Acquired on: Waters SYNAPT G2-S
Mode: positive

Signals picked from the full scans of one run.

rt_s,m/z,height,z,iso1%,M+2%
723,818.633,8.9e2,1,63,-
723,775.611,5.2e2,-,-,-
723,740.674,4.0e2,-,-,-
723,866.690,3.9e2,-,-,-
723,811.573,3.9e2,-,-,-
724,809.568,8.8e2,-,-,-
724,601.434,8.8e2,-,-,-
724,495.353,7.2e2,-,-,-
724,665.386,4.6e2,-,-,-
725,734.535,6.4e2,-,-,-
725,958.760,6.2e2,-,-,-
725,762.568,4.8e2,-,-,-
725,615.579,4.6e2,-,-,-
725,239.149,3.8e2,-,-,-
726,691.490,1.6e3,1,55,29
726,820.633,8.2e2,1,41,-
726,692.490,8.2e2,1,58,-
726,675.521,6.7e2,1,58,54
726,788.581,6.0e2,-,-,-
726,776.624,3.9e2,-,-,-
728,675.514,7.6e2,1,51,48
728,517.337,6.4e2,-,-,-
728,670.562,6.2e2,-,-,-
728,690.529,4.8e2,-,-,-
728,649.482,4.8e2,-,-,-
728,761.560,4.1e2,-,-,-
728,683.510,4.1e2,-,-,-
728,745.591,3.9e2,-,-,-
728,721.522,3.8e2,-,-,-
729,751.566,1.3e3,-,-,-
729,522.597,8.5e2,-,-,-
729,820.615,6.5e2,1,67,-
729,664.511,4.5e2,-,-,-
729,819.627,4.1e2,-,-,-
729,689.529,3.8e2,-,-,-
729,734.523,3.7e2,-,-,-
729,631.553,3.7e2,-,-,-
730,958.749,5.9e2,1,57,-
730,814.574,5.3e2,-,-,-
730,839.289,4.5e2,-,-,-
730,311.295,3.7e2,-,-,-
731,751.572,1.5e3,2,77,-
731,663.458,9.7e2,1,52,-
731,774.608,6.9e2,-,-,-
731,539.375,5.1e2,-,-,-
731,701.530,4.3e2,-,-,-
731,642.522,4.0e2,-,-,-
731,703.538,3.7e2,-,-,-
732,593.418,7.6e2,-,-,-
732,876.711,5.1e2,-,-,-
734,325.212,4.5e2,-,-,-
734,760.584,4.3e2,-,-,-
734,735.539,3.8e2,-,-,-
735,621.449,4.3e2,-,-,-
735,769.599,4.1e2,-,-,-
736,752.066,5.8e2,-,-,-
736,705.494,4.2e2,-,-,-
736,787.583,4.2e2,-,-,-
736,915.680,3.7e2,-,-,-
737,549.415,6.7e2,-,-,-
738,726.540,6.2e2,1,68,-
738,668.616,4.9e2,-,-,-
738,610.184,3.7e2,-,-,-
739,354.284,4.6e2,-,-,-
739,770.554,4.5e2,-,-,-
740,667.454,6.3e2,-,-,-
740,526.430,5.5e2,-,-,-
740,782.571,5.4e2,-,-,-
740,811.586,5.1e2,-,-,-
740,614.486,4.3e2,-,-,-
740,527.245,3.9e2,-,-,-
741,523.411,6.1e2,-,-,-
741,785.565,4.2e2,-,-,-
742,539.382,1.6e3,1,23,-
742,638.487,5.6e2,-,-,-
742,645.453,5.6e2,-,-,-
742,817.589,4.0e2,-,-,-
742,746.556,3.8e2,-,-,-
744,457.271,1.5e3,-,-,-
744,649.481,1.3e3,-,-,-
744,726.531,6.3e2,-,-,-
744,706.504,6.1e2,-,-,-
744,788.622,5.5e2,1,49,-
744,942.778,4.9e2,-,-,-
744,442.300,4.5e2,-,-,-
744,517.430,4.2e2,-,-,-
745,494.565,2.9e3,1,36,-
745,864.675,5.5e2,1,60,-
745,483.220,5.1e2,-,-,-
745,506.186,4.5e2,-,-,-
745,677.474,4.3e2,-,-,-
745,572.488,4.1e2,-,-,-
745,550.338,4.1e2,-,-,-
746,773.613,5.0e2,-,-,-
746,633.509,4.8e2,-,-,-
746,656.495,4.2e2,-,-,-
746,383.315,4.0e2,-,-,-
746,937.823,3.9e2,-,-,-
746,179.064,3.8e2,-,-,-
747,536.165,4.6e3,1,55,33
747,689.487,9.5e2,1,46,-
747,738.574,7.9e2,-,-,-
747,519.137,5.3e2,-,-,-
747,811.578,4.4e2,-,-,-
747,809.574,3.8e2,-,-,-
748,357.212,7.8e2,-,-,-
748,281.051,6.8e2,-,-,-
748,787.619,5.3e2,-,-,-
748,489.293,4.0e2,-,-,-
748,790.657,3.7e2,-,-,-
749,187.144,3.7e2,-,-,-
750,217.105,4.6e2,-,-,-
750,684.575,3.9e2,-,-,-
750,577.203,3.8e2,-,-,-
750,783.567,3.7e2,-,-,-
750,831.646,3.7e2,-,-,-
751,650.482,7.0e2,-,-,-
751,633.502,6.8e2,-,-,-
751,308.207,4.7e2,-,-,-
751,694.551,4.5e2,-,-,-
751,815.585,3.9e2,-,-,-
752,719.521,1.1e3,-,-,-
752,495.353,6.9e2,-,-,-
752,677.506,4.1e2,-,-,-
752,664.508,4.0e2,-,-,-
752,492.380,3.8e2,-,-,-
752,334.339,3.7e2,-,-,-
753,689.476,9.1e2,-,-,-
753,628.549,6.1e2,-,-,-
753,583.405,5.1e2,-,-,-
753,914.674,5.1e2,-,-,-
753,673.498,3.9e2,-,-,-
754,870.650,7.0e2,-,-,-
754,577.340,6.7e2,-,-,-
754,703.547,6.2e2,-,-,-
754,698.593,5.2e2,-,-,-
754,512.378,5.0e2,-,-,-
754,523.471,3.9e2,-,-,-
755,557.409,5.1e2,-,-,-
755,312.363,4.9e2,-,-,-
755,635.490,4.3e2,-,-,-
756,717.508,8.9e2,-,-,-
756,726.536,8.4e2,-,-,-
756,720.529,7.8e2,1,42,-
756,776.548,7.1e2,-,-,-
756,696.578,4.0e2,-,-,-
756,712.609,3.7e2,-,-,-
757,793.598,5.9e2,-,-,-
757,517.334,4.5e2,-,-,-
757,561.360,3.8e2,-,-,-
758,778.572,7.3e2,-,-,-
758,701.527,6.5e2,-,-,-
758,733.576,5.2e2,-,-,-
758,782.608,4.9e2,-,-,-
758,820.564,4.2e2,-,-,-
758,786.602,3.9e2,-,-,-
760,230.248,1.5e3,-,-,-
760,505.183,1.2e3,-,-,-
760,780.592,1.1e3,2,84,-
760,601.435,7.2e2,-,-,-
760,718.510,7.0e2,-,-,-
760,740.674,6.8e2,-,-,-
760,638.483,6.1e2,-,-,-
760,705.513,5.6e2,-,-,-
760,789.597,5.6e2,-,-,-
760,746.538,5.0e2,-,-,-
760,941.779,4.9e2,-,-,-
760,273.167,4.8e2,-,-,-
760,682.518,3.9e2,-,-,-
760,351.099,3.8e2,-,-,-
760,835.609,3.8e2,-,-,-
761,877.652,5.0e2,-,-,-
761,379.193,4.5e2,-,-,-
761,446.265,4.0e2,-,-,-
761,363.310,3.9e2,-,-,-
762,781.594,6.4e2,-,-,-
762,731.522,5.9e2,-,-,-
762,614.483,4.0e2,-,-,-
762,702.535,3.9e2,-,-,-
763,705.504,8.2e2,-,-,-
763,489.292,6.7e2,1,46,-
763,535.470,4.4e2,-,-,-
763,760.558,3.9e2,-,-,-
763,734.573,3.8e2,-,-,-
763,577.204,3.7e2,-,-,-
764,817.586,7.5e2,-,-,-
764,1084.808,6.3e2,1,53,-
764,250.178,4.2e2,-,-,-
764,482.405,3.9e2,-,-,-
765,771.558,5.6e2,-,-,-
765,787.617,5.1e2,-,-,-
765,790.589,4.7e2,-,-,-
765,606.467,3.7e2,-,-,-
766,700.570,6.3e2,-,-,-
766,791.578,5.6e2,-,-,-
766,820.649,4.5e2,-,-,-
766,667.453,4.2e2,-,-,-
767,1040.781,1.1e3,-,-,-
767,361.366,7.3e2,-,-,-
767,748.531,6.8e2,-,-,-
767,727.544,5.0e2,-,-,-
767,694.547,4.9e2,-,-,-
767,759.554,4.9e2,-,-,-
767,313.186,4.2e2,-,-,-
767,709.417,4.1e2,-,-,-
768,401.238,1.1e3,-,-,-
768,775.547,9.2e2,-,-,-
768,776.538,7.4e2,-,-,-
768,717.563,4.6e2,-,-,-
768,661.538,4.1e2,-,-,-
768,703.540,4.0e2,-,-,-
768,435.199,4.0e2,-,-,-
768,726.526,3.7e2,-,-,-
768,1014.758,3.6e2,1,64,-
769,640.587,5.0e3,1,43,14
769,691.493,6.6e2,-,-,-
769,395.204,5.1e2,-,-,-
769,839.287,4.9e2,-,-,-
769,746.557,3.9e2,-,-,-
769,776.624,3.8e2,-,-,-
769,151.097,3.8e2,-,-,-
769,718.566,3.7e2,-,-,-
770,733.536,1.2e3,-,-,-
770,761.607,9.0e2,1,63,-
770,778.580,6.9e2,1,60,-
770,539.357,5.1e2,-,-,-
770,1041.790,5.1e2,-,-,-
770,512.414,5.0e2,-,-,-
770,179.064,4.0e2,-,-,-
770,726.625,3.9e2,-,-,-
770,337.105,3.8e2,-,-,-
771,644.457,1.9e3,-,-,-
771,774.542,1.5e3,-,-,-
771,826.627,9.0e2,-,-,-
771,970.737,8.2e2,1,56,-
771,677.514,8.1e2,-,-,-
771,663.449,4.9e2,-,-,-
771,820.627,4.3e2,-,-,-
771,684.574,4.2e2,-,-,-
771,658.513,4.1e2,-,-,-
772,462.290,7.3e2,-,-,-
772,668.617,4.6e2,-,-,-
773,816.589,2.4e3,1,59,-
773,958.756,6.8e2,-,-,-
773,715.491,5.0e2,-,-,-
773,870.650,4.8e2,-,-,-
773,838.570,4.6e2,-,-,-
773,743.521,4.4e2,1,71,61
773,745.630,4.3e2,-,-,-
774,715.485,6.7e2,-,-,-
774,926.706,6.1e2,-,-,-
774,777.537,4.1e2,-,-,-
774,856.724,3.8e2,-,-,-
774,729.565,3.8e2,-,-,-
776,509.324,1.5e3,-,-,-
776,610.577,1.2e3,-,-,-
776,734.536,8.2e2,-,-,-
776,927.718,7.3e2,1,43,-
776,712.606,5.8e2,-,-,-
776,485.305,4.8e2,-,-,-
776,720.520,4.6e2,-,-,-
776,236.167,4.6e2,-,-,-
776,689.532,4.5e2,-,-,-
776,488.395,4.4e2,-,-,-
776,667.606,3.9e2,-,-,-
777,258.279,8.2e2,-,-,-
777,747.552,8.0e2,-,-,-
777,936.820,6.5e2,-,-,-
777,1052.819,6.3e2,-,-,-
777,734.545,6.0e2,-,-,-
777,694.550,5.7e2,-,-,-
777,760.592,5.6e2,-,-,-
777,826.616,4.3e2,-,-,-
777,458.275,4.2e2,-,-,-
777,691.483,3.9e2,-,-,-
778,996.755,2.0e3,1,61,19
778,504.438,7.6e2,-,-,-
778,520.413,7.3e2,-,-,-
778,719.527,6.1e2,-,-,-
778,776.543,4.9e2,-,-,-
778,662.498,4.4e2,-,-,-
778,821.613,4.3e2,-,-,-
779,705.507,7.7e2,1,40,-
779,395.207,7.5e2,-,-,-
779,856.557,5.4e2,1,69,-
779,482.458,5.2e2,-,-,-
779,821.622,5.2e2,-,-,-
779,783.603,5.0e2,-,-,-
779,677.504,4.8e2,-,-,-
780,355.284,8.3e3,1,21,-
780,383.316,4.6e3,1,25,-
780,1075.837,3.6e3,1,79,-
780,1091.810,2.7e3,1,78,48
780,952.729,2.3e3,1,63,24
780,926.717,1.0e3,-,-,-
780,882.688,8.9e2,1,34,-
780,489.287,8.3e2,-,-,-
780,666.602,7.6e2,-,-,-
780,351.141,6.2e2,-,-,-
780,689.481,5.8e2,-,-,-
780,738.577,5.4e2,-,-,-
780,745.538,4.4e2,-,-,-
780,512.418,4.1e2,-,-,-
780,973.658,4.0e2,-,-,-
780,572.489,3.7e2,-,-,-
781,818.606,7.4e3,1,48,18
781,814.573,3.8e3,1,47,-
781,830.546,2.6e3,1,42,-
781,840.587,1.0e3,1,47,-
781,506.317,9.0e2,-,-,-
781,795.609,8.2e2,1,33,-
781,357.213,7.5e2,-,-,-
781,550.344,7.1e2,-,-,-
782,908.701,1.3e3,1,43,23
782,686.556,6.3e2,-,-,-
782,388.394,4.5e2,-,-,-
782,177.112,3.6e2,-,-,-
783,131.064,2.4e3,-,-,-
783,124.087,2.0e3,-,-,-
783,395.168,8.3e2,-,-,-
783,149.074,7.3e2,-,-,-
783,621.361,6.7e2,-,-,-
783,159.059,6.4e2,-,-,-
783,148.087,4.0e2,-,-,-
783,189.113,3.8e2,-,-,-
784,509.431,1.3e3,-,-,-
784,439.194,6.7e2,-,-,-
784,150.113,6.6e2,-,-,-
784,172.095,4.9e2,-,-,-
784,164.128,4.6e2,-,-,-
784,527.245,4.5e2,-,-,-
785,255.219,3.5e3,2,33,-
785,194.117,8.7e2,-,-,-
785,130.967,6.3e2,-,-,-
785,133.063,6.2e2,-,-,-
785,230.141,5.7e2,-,-,-
785,207.124,5.6e2,-,-,-
785,132.965,4.7e2,-,-,-
785,166.099,3.8e2,-,-,-
786,139.988,7.0e3,-,-,-
786,250.859,6.0e3,-,-,-
786,318.793,4.6e3,-,-,-
786,100.957,4.0e3,-,-,-
786,490.804,3.8e3,-,-,-
786,244.867,3.7e3,-,-,-
786,198.940,3.3e3,-,-,-
786,122.965,3.3e3,-,-,-
786,160.965,3.2e3,-,-,-
786,245.866,3.1e3,-,-,-
786,260.889,2.8e3,-,-,-
786,186.900,2.7e3,-,-,-
786,290.922,2.5e3,-,-,-
786,274.947,2.4e3,-,-,-
786,141.984,2.4e3,-,-,-
786,380.817,2.4e3,-,-,-
786,320.792,2.3e3,-,-,-
786,103.956,2.2e3,-,-,-
786,298.878,1.6e3,-,-,-
786,115.980,1.3e3,-,-,-
786,144.983,1.3e3,-,-,-
786,218.867,1.0e3,-,-,-
786,138.960,9.8e2,-,-,-
786,105.954,9.3e2,-,-,-
786,129.015,7.5e2,-,-,-
786,255.941,7.0e2,-,-,-
786,174.900,6.9e2,-,-,-
786,112.980,4.9e2,-,-,-
786,159.969,4.3e2,-,-,-
787,125.987,4.1e3,-,-,-
787,144.992,2.1e3,-,-,-
787,114.959,6.7e2,-,-,-
787,111.969,6.0e2,-,-,-
787,100.932,5.3e2,-,-,-
788,248.914,1.3e3,-,-,-
788,208.912,9.8e2,-,-,-
788,318.864,9.7e2,-,-,-
788,192.940,7.9e2,-,-,-
792,1101.603,8.7e3,-,-,-
792,1097.659,8.3e3,-,-,-
792,1170.263,7.7e3,-,-,-
792,1169.206,7.1e3,1,107,-
792,1169.452,7.0e3,1,89,-
792,1169.260,6.3e3,-,-,-
792,1166.265,6.2e3,-,-,-
792,1097.483,5.7e3,-,-,-
792,1169.637,4.8e3,-,-,-
792,1170.018,4.6e3,2,130,-
793,1097.715,8.8e3,-,-,-
793,1097.839,8.3e3,-,-,-
793,1097.604,8.2e3,-,-,-
793,1101.485,7.9e3,-,-,-
793,1101.722,7.0e3,-,-,-
793,1166.328,6.9e3,-,-,-
793,1166.140,6.9e3,-,-,-
793,1101.429,6.8e3,-,-,-
793,1166.204,6.4e3,-,-,-
793,1169.326,6.2e3,-,-,-
793,1166.455,6.1e3,-,-,-
793,1166.393,5.9e3,-,-,-
793,1170.390,5.6e3,-,-,-
